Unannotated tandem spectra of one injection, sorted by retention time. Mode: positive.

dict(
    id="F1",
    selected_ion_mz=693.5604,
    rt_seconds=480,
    msms=[(236.236,564),(264.270,425),(295.196,1466),(321.211,7407),(377.235,1877),(573.451,565),(576.570,2816),(594.587,571),(633.479,10000)]
)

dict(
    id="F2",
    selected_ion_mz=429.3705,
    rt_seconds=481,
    msms=[(88.124,236),(135.085,438),(136.950,221),(159.133,714),(163.108,361),(165.091,2336),(177.087,502),(205.122,360),(219.141,372),(429.368,10000)]
)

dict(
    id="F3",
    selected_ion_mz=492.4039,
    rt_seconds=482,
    msms=[(102.128,10000),(251.044,427),(363.176,1831),(419.228,1095),(475.293,3518),(492.403,4932)]
)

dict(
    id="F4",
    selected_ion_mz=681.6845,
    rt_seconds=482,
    msms=[(88.113,2742),(495.260,811),(496.270,1149),(552.318,856),(552.336,2302),(576.570,1311),(608.392,2181),(608.402,898),(664.458,10000),(681.681,9595)]
)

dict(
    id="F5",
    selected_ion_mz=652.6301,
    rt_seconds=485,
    msms=[(355.286,10000),(379.284,6010),(407.318,2282),(435.353,2854),(491.419,627),(519.441,2099),(547.472,3595),(575.502,3413),(617.552,4892),(634.618,2205)]
)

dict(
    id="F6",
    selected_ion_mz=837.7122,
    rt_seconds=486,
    msms=[(654.615,5175),(778.607,10000),(835.010,405)]
)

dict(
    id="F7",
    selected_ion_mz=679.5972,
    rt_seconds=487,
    msms=[(59.063,1499),(59.074,372),(379.284,432),(380.285,157),(381.292,284),(382.305,490),(602.518,1001),(603.590,179),(662.542,312),(679.591,10000)]
)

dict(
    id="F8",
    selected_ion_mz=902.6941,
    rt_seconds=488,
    msms=[(184.073,1261),(815.701,3518),(843.610,163),(902.698,10000)]
)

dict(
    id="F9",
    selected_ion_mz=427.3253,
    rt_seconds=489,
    msms=[(118.924,302),(136.929,171),(162.945,1583),(185.115,221),(222.016,267),(264.266,1515),(397.792,260),(406.333,131),(418.321,3193),(427.328,10000)]
)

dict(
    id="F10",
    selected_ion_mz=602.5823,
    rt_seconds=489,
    msms=[(236.239,589),(250.249,430),(262.253,6538),(264.272,474),(280.265,429),(567.514,1242),(567.538,438),(572.573,770),(584.578,593),(602.583,10000)]
)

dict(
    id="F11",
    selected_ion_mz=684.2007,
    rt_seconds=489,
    msms=[(147.065,184),(207.031,319),(221.084,522),(266.998,289),(281.052,461),(341.018,2103),(355.069,1288),(400.989,304),(429.089,3079),(684.201,10000)]
)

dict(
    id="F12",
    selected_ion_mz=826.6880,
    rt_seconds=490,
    msms=[(184.073,2383),(654.614,1351),(778.603,2839),(779.580,428),(815.698,10000),(816.699,587)]
)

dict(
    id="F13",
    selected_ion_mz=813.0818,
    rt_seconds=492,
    msms=[(184.073,10000),(264.267,1025),(265.269,2763),(632.606,1219),(632.632,6096),(633.615,976),(650.645,618),(754.590,3329),(783.133,1085),(788.614,2721)]
)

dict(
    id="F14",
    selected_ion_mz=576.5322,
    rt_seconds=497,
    msms=[(102.127,204),(133.088,315),(233.195,297),(277.213,419),(447.257,228),(471.346,141),(559.382,2092),(559.422,255),(559.481,681),(576.532,10000)]
)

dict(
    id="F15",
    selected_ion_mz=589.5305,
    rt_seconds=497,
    msms=[(59.062,1979),(221.110,631),(221.122,143),(314.240,86),(589.527,10000)]
)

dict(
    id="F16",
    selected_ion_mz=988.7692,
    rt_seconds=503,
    msms=[(280.264,359),(282.278,2122),(308.296,1997),(583.507,657),(609.519,814),(834.653,386),(834.674,529),(928.691,226),(970.749,257),(988.773,10000)]
)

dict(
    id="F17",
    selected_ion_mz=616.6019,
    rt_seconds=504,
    msms=[(262.253,1996),(313.275,690),(314.275,1339),(315.281,723),(341.306,735),(342.307,1289),(343.311,1105),(581.541,6519),(598.598,792),(616.597,10000)]
)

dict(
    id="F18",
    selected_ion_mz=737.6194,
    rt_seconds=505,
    msms=[(88.113,544),(100.111,833),(347.282,607),(370.347,696),(432.276,1505),(579.523,2988),(632.621,546),(702.560,671),(702.595,3538),(737.625,10000)]
)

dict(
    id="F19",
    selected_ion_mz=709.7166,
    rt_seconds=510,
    msms=[(88.113,2969),(264.271,411),(586.595,214),(604.598,1730),(622.614,520),(622.641,153),(670.622,196),(709.714,10000)]
)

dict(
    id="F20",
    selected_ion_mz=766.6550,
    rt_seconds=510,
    msms=[(282.274,370),(308.298,532),(467.377,1595),(467.408,804),(493.362,520),(493.393,1639),(577.522,1259),(581.531,778),(605.546,1201),(766.650,10000)]
)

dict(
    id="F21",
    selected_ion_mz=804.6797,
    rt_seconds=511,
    msms=[(184.074,890),(369.352,1179),(401.293,157),(413.266,1818),(414.269,2083),(670.613,426),(703.554,175),(744.521,682),(744.568,131),(804.680,10000)]
)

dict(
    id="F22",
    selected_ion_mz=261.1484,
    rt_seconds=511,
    msms=[(98.976,10000),(99.977,1468),(140.005,1870),(141.011,1878),(141.037,1761),(159.033,2244),(160.040,3394),(201.010,2802),(201.059,1401),(201.074,2663)]
)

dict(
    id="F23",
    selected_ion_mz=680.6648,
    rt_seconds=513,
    msms=[(381.299,1993),(383.316,10000),(407.316,7472),(435.345,1796),(547.472,1613),(575.506,8303),(603.524,1091),(607.386,1160),(663.452,2706),(680.662,3513)]
)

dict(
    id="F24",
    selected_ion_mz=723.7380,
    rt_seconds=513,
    msms=[(102.129,543),(301.216,610),(319.231,963),(320.225,632),(355.182,563),(369.352,7442),(370.355,10000),(551.332,604),(663.473,951),(688.573,1246)]
)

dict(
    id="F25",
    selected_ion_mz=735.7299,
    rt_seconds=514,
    msms=[(88.113,2671),(262.252,377),(282.281,399),(339.286,357),(618.604,111),(630.617,1870),(636.609,125),(648.631,924),(718.530,186),(735.729,10000)]
)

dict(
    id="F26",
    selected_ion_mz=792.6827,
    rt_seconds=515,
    msms=[(88.112,914),(310.309,1225),(491.373,648),(493.387,1885),(495.408,692),(519.405,1464),(577.513,511),(603.532,1306),(607.575,524),(792.673,10000)]
)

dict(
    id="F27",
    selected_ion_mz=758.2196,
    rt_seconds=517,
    msms=[(147.065,183),(207.031,118),(221.083,305),(281.051,1658),(341.018,742),(355.071,524),(415.038,502),(429.088,885),(503.106,1226),(758.221,10000)]
)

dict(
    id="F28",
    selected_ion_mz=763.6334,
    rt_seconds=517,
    msms=[(59.063,822),(102.127,1602),(184.076,1839),(370.354,660),(418.034,1169),(622.630,1141),(646.643,581),(703.546,3335),(761.177,1262),(763.644,10000)]
)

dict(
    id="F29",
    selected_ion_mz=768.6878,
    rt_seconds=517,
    msms=[(88.112,1727),(184.071,497),(310.312,2405),(361.277,1028),(389.318,506),(627.518,353),(627.535,574),(669.668,332),(751.537,211),(768.688,10000)]
)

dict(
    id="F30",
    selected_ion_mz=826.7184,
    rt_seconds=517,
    msms=[(264.264,3152),(628.628,476),(628.643,1031),(646.617,483),(646.646,5449),(664.660,1060),(808.702,10000),(808.797,1890),(826.720,7446)]
)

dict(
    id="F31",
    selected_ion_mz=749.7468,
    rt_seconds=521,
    msms=[(88.112,1009),(308.294,1170),(369.349,1647),(370.348,1283),(632.639,2805),(644.621,3384),(648.615,970),(650.633,3105),(650.668,972),(749.748,10000)]
)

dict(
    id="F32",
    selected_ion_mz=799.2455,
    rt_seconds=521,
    msms=[(59.063,364),(184.079,235),(391.276,297),(391.290,114),(392.284,137),(392.300,343),(659.624,267),(739.591,660),(781.665,291),(799.244,10000)]
)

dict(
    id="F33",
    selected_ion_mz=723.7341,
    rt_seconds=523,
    msms=[(88.113,2617),(264.268,221),(369.352,497),(370.354,626),(600.611,147),(618.617,1527),(624.633,120),(636.629,602),(723.732,10000)]
)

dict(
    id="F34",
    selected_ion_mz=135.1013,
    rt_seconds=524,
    msms=[(73.067,10000),(89.062,3430),(117.093,1187),(135.103,7505)]
)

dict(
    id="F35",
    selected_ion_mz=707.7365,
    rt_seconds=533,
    msms=[(88.112,2665),(368.337,1104),(468.412,1245),(524.469,1493),(524.487,1758),(620.642,2436),(672.583,1194),(672.619,4825),(690.572,2118),(707.731,10000)]
)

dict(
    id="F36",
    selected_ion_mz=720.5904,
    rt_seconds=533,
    msms=[(149.132,426),(257.232,416),(335.224,1024),(369.353,10000),(423.352,517),(425.373,451),(579.533,2234),(685.567,467),(703.562,2581),(720.600,6865)]
)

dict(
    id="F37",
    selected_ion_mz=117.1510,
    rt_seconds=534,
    msms=[(54.990,82),(58.070,186),(61.088,98),(73.086,134),(74.098,1031),(75.102,1726),(89.065,119),(98.974,246),(117.148,10000)]
)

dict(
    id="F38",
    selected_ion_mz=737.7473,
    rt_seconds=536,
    msms=[(88.113,3069),(264.267,367),(614.624,127),(632.631,2401),(650.645,809),(702.583,135),(737.750,10000)]
)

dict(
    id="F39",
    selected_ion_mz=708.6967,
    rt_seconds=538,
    msms=[(59.062,1274),(409.331,3774),(411.347,6827),(435.346,6419),(437.361,851),(463.374,1152),(547.469,899),(575.502,6603),(603.532,1624),(708.694,10000)]
)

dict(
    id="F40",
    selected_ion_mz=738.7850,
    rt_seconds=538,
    msms=[(88.112,10000),(89.117,1115),(264.272,1044),(265.272,654),(580.545,798),(615.637,878),(632.640,1016),(633.636,5027),(651.645,2344),(685.566,598)]
)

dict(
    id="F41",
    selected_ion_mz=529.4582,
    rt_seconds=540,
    msms=[(161.097,211),(203.104,201),(205.127,189),(219.174,1456),(233.188,300),(235.168,1292),(473.403,328),(487.436,543),(487.458,1154),(529.462,10000)]
)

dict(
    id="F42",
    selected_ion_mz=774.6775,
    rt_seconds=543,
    msms=[(88.113,10000),(184.074,2714),(369.351,1779),(575.490,457),(756.576,524),(757.609,1574)]
)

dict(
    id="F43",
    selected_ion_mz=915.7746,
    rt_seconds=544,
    msms=[(597.483,448),(598.490,930),(600.511,624),(602.520,574),(880.745,10000),(915.776,3811)]
)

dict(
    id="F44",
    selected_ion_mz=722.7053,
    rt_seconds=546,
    msms=[(59.063,1635),(369.351,2284),(423.349,1971),(425.362,6159),(449.362,1350),(463.377,2128),(477.393,2079),(547.475,1352),(561.491,2410),(722.710,10000)]
)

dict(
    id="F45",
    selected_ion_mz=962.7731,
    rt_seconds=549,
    msms=[(339.293,412),(599.506,916),(601.517,7629),(623.494,647),(625.518,2505),(627.543,433),(645.488,778),(647.508,649),(927.743,10000),(945.769,449)]
)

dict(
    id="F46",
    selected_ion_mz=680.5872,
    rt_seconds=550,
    msms=[(189.168,589),(367.337,1155),(369.349,10000),(495.267,1122),(551.335,926),(607.395,1931),(645.564,4927),(662.674,908),(663.452,5537),(663.505,442)]
)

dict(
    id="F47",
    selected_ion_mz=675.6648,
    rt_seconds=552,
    msms=[(360.352,6846),(640.627,10000),(675.665,2366)]
)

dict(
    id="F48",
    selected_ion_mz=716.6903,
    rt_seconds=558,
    msms=[(59.063,2428),(88.114,472),(698.597,242),(711.600,569),(714.274,244),(716.689,10000)]
)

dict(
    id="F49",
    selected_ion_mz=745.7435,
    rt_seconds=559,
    msms=[(88.114,6880),(488.361,280),(685.629,497),(687.568,1428),(687.592,1108),(745.740,10000)]
)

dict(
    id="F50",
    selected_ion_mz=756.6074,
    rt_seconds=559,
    msms=[(337.242,1957),(397.289,218),(688.574,208),(696.582,3064),(756.605,10000)]
)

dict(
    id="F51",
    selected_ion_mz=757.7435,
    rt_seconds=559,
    msms=[(100.112,2178),(281.051,294),(337.243,1131),(337.265,181),(338.243,922),(503.102,295),(696.586,232),(697.587,4532),(757.747,10000)]
)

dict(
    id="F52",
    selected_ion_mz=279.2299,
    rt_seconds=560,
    msms=[(98.976,10000),(149.022,3105),(158.995,1455),(159.032,7197),(201.045,1398),(219.054,1812),(219.090,1635),(279.233,817)]
)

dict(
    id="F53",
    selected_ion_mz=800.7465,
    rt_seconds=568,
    msms=[(236.237,518),(264.268,1614),(481.427,639),(502.488,1909),(599.508,972),(718.599,4062),(718.637,490),(782.739,10000),(783.641,524),(800.754,3008)]
)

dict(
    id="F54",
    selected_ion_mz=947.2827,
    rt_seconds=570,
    msms=[(59.063,226),(749.491,204),(813.711,284),(880.493,295),(912.548,226),(944.710,229),(947.278,10000)]
)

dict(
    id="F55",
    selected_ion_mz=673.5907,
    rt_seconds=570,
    msms=[(233.227,460),(259.248,647),(287.275,409),(305.248,772),(367.334,1210),(369.352,10000)]
)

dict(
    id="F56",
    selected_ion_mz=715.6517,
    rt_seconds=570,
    msms=[(440.380,1003),(441.385,1104),(442.389,833),(469.423,557),(470.415,497),(496.441,516),(497.445,1232),(498.445,943),(526.485,815),(715.655,10000)]
)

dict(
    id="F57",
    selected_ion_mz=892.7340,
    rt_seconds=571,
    msms=[(575.503,8922),(577.512,4426),(592.499,1421),(593.505,2710),(601.522,3718),(603.534,10000),(619.519,2080),(857.753,8895),(875.705,1593),(875.767,3327)]
)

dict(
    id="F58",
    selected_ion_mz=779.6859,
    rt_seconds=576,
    msms=[(59.062,533),(221.048,1781),(222.049,547),(462.297,498),(473.328,1318),(474.330,2168),(726.610,1175),(744.617,10000),(762.626,740),(769.611,619)]
)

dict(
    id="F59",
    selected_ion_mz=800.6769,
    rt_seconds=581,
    msms=[(161.133,329),(501.393,947),(527.404,1755),(527.433,254),(577.520,4126),(783.685,166),(795.632,247),(795.673,362),(800.670,10000)]
)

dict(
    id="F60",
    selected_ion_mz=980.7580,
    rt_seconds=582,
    msms=[(281.050,1247),(355.069,1180),(429.089,1548),(430.085,906),(503.103,1194),(504.108,855),(655.485,1104),(898.699,884),(963.720,10000),(980.758,3105)]
)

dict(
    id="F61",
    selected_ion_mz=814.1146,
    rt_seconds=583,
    msms=[(311.257,6146),(517.441,1982),(541.432,2027),(575.489,8358),(575.513,10000),(577.518,4187),(599.506,4267),(797.645,2460)]
)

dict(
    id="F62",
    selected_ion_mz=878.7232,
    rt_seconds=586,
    msms=[(559.469,625),(563.489,376),(591.531,868),(605.518,390),(623.488,462),(796.642,1268),(860.757,349),(861.672,465),(861.736,1008),(878.730,10000)]
)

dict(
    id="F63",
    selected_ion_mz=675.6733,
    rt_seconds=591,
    msms=[(321.311,832),(338.344,3884),(640.638,1299),(658.645,10000)]
)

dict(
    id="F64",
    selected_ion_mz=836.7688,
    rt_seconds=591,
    msms=[(88.113,2059),(523.469,233),(549.487,495),(551.498,435),(563.468,135),(575.504,112),(577.517,1548),(605.549,254),(819.706,206),(836.763,10000)]
)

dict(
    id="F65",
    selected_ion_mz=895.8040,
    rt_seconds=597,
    msms=[(573.486,3024),(574.490,5037),(596.475,2557),(597.488,4074),(598.491,7733),(599.503,3681),(600.506,7347),(602.520,2521),(624.504,1903),(878.731,10000)]
)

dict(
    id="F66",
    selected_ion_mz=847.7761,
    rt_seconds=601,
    msms=[(548.473,6120),(549.478,8995),(550.485,9027),(551.494,5951),(552.496,3999),(574.482,5119),(575.490,4438),(601.510,5617),(602.510,6522),(830.720,10000)]
)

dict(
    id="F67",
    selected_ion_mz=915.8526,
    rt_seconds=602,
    msms=[(88.113,1860),(602.522,681),(603.529,5245),(604.535,10000),(616.494,527),(898.753,2841)]
)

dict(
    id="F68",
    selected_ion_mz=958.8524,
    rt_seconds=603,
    msms=[(876.711,10000)]
)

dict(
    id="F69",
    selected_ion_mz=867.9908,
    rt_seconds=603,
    msms=[(88.113,5710),(116.140,6155),(563.792,6163),(564.798,5555),(577.528,4992),(579.512,10000),(580.522,7506),(594.504,7596),(850.741,6057),(863.698,9159)]
)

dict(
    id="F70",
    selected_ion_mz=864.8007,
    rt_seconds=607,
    msms=[(88.113,3113),(549.489,160),(551.502,367),(577.519,1227),(605.546,218),(847.731,157),(864.795,10000)]
)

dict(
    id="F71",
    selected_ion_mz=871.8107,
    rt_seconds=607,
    msms=[(549.487,2525),(550.489,4083),(573.487,3322),(574.490,6180),(575.502,5559),(576.505,10000),(578.522,2747),(597.486,4105),(598.490,8691),(854.730,9167)]
)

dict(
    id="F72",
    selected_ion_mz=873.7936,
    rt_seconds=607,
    msms=[(551.494,2139),(574.488,2808),(575.495,4497),(576.501,6922),(577.509,5466),(578.513,4903),(598.489,1964),(599.493,4388),(600.499,4822),(856.737,10000)]
)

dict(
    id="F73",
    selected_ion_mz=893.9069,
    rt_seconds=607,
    msms=[(88.113,10000),(89.117,3130),(116.143,2514),(577.513,2461),(606.552,3122),(825.690,3042),(828.654,5334),(858.681,2429),(858.721,4571),(876.776,3754)]
)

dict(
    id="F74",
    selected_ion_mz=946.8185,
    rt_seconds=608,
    msms=[(311.236,525),(337.272,413),(339.287,468),(599.500,2912),(601.516,10000),(623.500,528),(625.517,2070),(647.499,3036),(649.515,3435),(929.757,3101)]
)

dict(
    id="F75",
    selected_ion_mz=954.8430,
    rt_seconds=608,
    msms=[(88.113,437),(102.129,1367),(521.460,842),(547.466,659),(549.482,670),(575.501,482),(603.534,507),(820.734,6006),(954.835,10000)]
)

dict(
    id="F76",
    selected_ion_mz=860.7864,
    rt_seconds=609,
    msms=[(560.472,3370),(561.482,5734),(562.489,7257),(563.494,10000),(564.504,4155),(565.508,3821),(600.503,5354),(601.511,6589),(603.527,6457),(843.728,8998)]
)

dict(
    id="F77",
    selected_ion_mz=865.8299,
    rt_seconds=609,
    msms=[(88.113,10000),(89.116,1332),(551.494,2256),(552.502,5458),(577.515,2309),(578.522,3288),(578.548,1300),(587.485,1019),(600.495,858),(848.740,1400)]
)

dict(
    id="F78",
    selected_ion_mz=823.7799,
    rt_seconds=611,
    msms=[(523.464,4462),(524.471,7489),(525.478,9452),(526.481,6616),(548.472,5307),(549.478,10000),(550.482,9091),(576.504,3544),(577.505,8074),(578.511,8810)]
)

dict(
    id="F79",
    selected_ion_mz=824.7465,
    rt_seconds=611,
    msms=[(524.471,654),(525.478,918),(526.479,1009),(527.483,665),(549.481,953),(550.478,1169),(551.489,883),(578.513,815),(579.513,721),(824.747,10000)]
)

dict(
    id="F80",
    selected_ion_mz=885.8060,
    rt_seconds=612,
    msms=[(581.838,2958),(586.491,3304),(587.500,5523),(588.505,9832),(589.514,3979),(590.519,7117),(598.487,4769),(599.504,2652),(600.505,6019),(868.744,10000)]
)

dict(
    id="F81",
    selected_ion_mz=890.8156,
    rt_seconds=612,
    msms=[(88.112,1536),(264.269,128),(575.495,126),(575.520,80),(577.517,1036),(579.535,1052),(603.542,224),(873.740,220),(873.773,146),(890.809,10000)]
)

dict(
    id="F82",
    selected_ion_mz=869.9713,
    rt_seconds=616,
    msms=[(525.478,3134),(589.612,8302),(855.736,10000),(855.767,8000)]
)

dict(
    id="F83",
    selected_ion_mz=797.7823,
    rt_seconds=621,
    msms=[(495.439,1016),(496.444,1746),(523.471,5364),(524.475,10000),(551.503,2232),(552.506,5216),(579.532,499),(580.538,1417)]
)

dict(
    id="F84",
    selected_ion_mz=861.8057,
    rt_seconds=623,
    msms=[(561.488,4237),(562.492,7330),(563.502,4813),(564.505,10000),(566.523,3890),(576.507,5330),(588.504,8344),(602.521,5239),(604.537,6823),(843.833,5722)]
)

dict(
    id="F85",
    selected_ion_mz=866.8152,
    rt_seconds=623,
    msms=[(88.112,1680),(549.477,237),(550.495,211),(551.495,520),(578.527,352),(579.537,154),(584.557,245),(598.490,248),(623.505,197),(866.806,10000)]
)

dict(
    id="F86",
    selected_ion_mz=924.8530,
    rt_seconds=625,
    msms=[(287.237,994),(339.289,863),(577.517,1731),(601.517,734),(603.533,10000),(623.501,1542),(625.517,4730),(627.534,1687),(651.533,1904),(907.772,3858)]
)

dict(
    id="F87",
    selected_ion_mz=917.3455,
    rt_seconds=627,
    msms=[(611.879,1519),(612.884,9565),(613.891,6958),(614.894,950),(917.344,10000)]
)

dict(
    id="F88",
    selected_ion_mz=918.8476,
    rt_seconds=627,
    msms=[(612.885,927),(613.891,10000),(614.895,7344),(615.896,540),(918.849,1938)]
)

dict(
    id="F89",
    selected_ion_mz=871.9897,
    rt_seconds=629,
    msms=[(574.482,2934),(574.579,6844),(576.513,5878),(589.527,4951),(591.554,3968),(598.467,1996),(598.501,4990),(601.523,10000),(854.757,8346),(854.831,4771)]
)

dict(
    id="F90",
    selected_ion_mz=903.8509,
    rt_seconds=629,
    msms=[(600.507,1173),(601.512,3406),(602.519,6436),(603.524,9614),(604.531,10000),(605.540,7154),(606.543,5882),(629.541,1035),(630.546,1061),(886.783,5258)]
)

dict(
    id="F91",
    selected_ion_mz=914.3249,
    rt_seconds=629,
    msms=[(608.860,249),(609.867,2783),(610.873,3132),(611.880,2413),(612.881,1423),(613.894,494),(914.326,10000)]
)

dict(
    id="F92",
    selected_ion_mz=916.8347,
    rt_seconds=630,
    msms=[(611.875,1887),(612.886,10000),(613.890,5186)]
)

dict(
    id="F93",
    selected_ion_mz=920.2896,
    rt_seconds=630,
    msms=[(613.891,2748),(614.894,8414),(615.898,10000),(616.902,477)]
)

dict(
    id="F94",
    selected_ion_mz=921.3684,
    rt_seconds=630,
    msms=[(88.111,573),(102.131,626),(611.876,1208),(613.893,1346),(614.899,6354),(615.896,10000),(616.900,9611),(918.801,493)]
)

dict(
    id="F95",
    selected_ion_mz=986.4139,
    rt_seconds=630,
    msms=[(88.114,1362),(100.112,120),(102.129,2563),(103.131,359),(104.073,132),(116.143,168),(602.514,112),(969.746,213),(986.420,10000)]
)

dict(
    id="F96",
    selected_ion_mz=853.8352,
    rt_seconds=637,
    msms=[(551.499,1243),(552.505,3478),(553.510,5995),(554.510,4330),(577.515,945),(578.522,5512),(579.526,10000),(580.528,8963),(608.564,494)]
)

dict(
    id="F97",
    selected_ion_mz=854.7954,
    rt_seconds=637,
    msms=[(551.504,197),(552.500,595),(553.511,1345),(554.514,1304),(555.516,903),(578.524,791),(579.523,2007),(580.526,2898),(581.533,2228),(854.799,10000)]
)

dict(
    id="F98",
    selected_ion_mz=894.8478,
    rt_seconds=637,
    msms=[(88.115,1191),(575.499,4119),(577.517,7207),(578.519,1207),(579.528,4438),(603.531,7754),(605.563,777),(859.782,1587),(876.832,977),(894.839,10000)]
)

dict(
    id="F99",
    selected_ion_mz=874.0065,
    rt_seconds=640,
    msms=[(574.502,2082),(574.591,9838),(575.516,4732),(576.508,10000),(577.512,2941),(591.518,3743),(599.494,4541),(600.492,6864),(603.538,2908),(856.740,9236)]
)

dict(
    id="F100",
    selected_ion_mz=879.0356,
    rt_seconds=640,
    msms=[(576.505,2617),(577.513,5552),(578.521,9000),(579.524,10000),(580.536,2415),(581.540,2591),(603.533,2081),(604.537,7137),(605.540,8593),(861.779,853)]
)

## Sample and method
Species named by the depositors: Homo sapiens
Study: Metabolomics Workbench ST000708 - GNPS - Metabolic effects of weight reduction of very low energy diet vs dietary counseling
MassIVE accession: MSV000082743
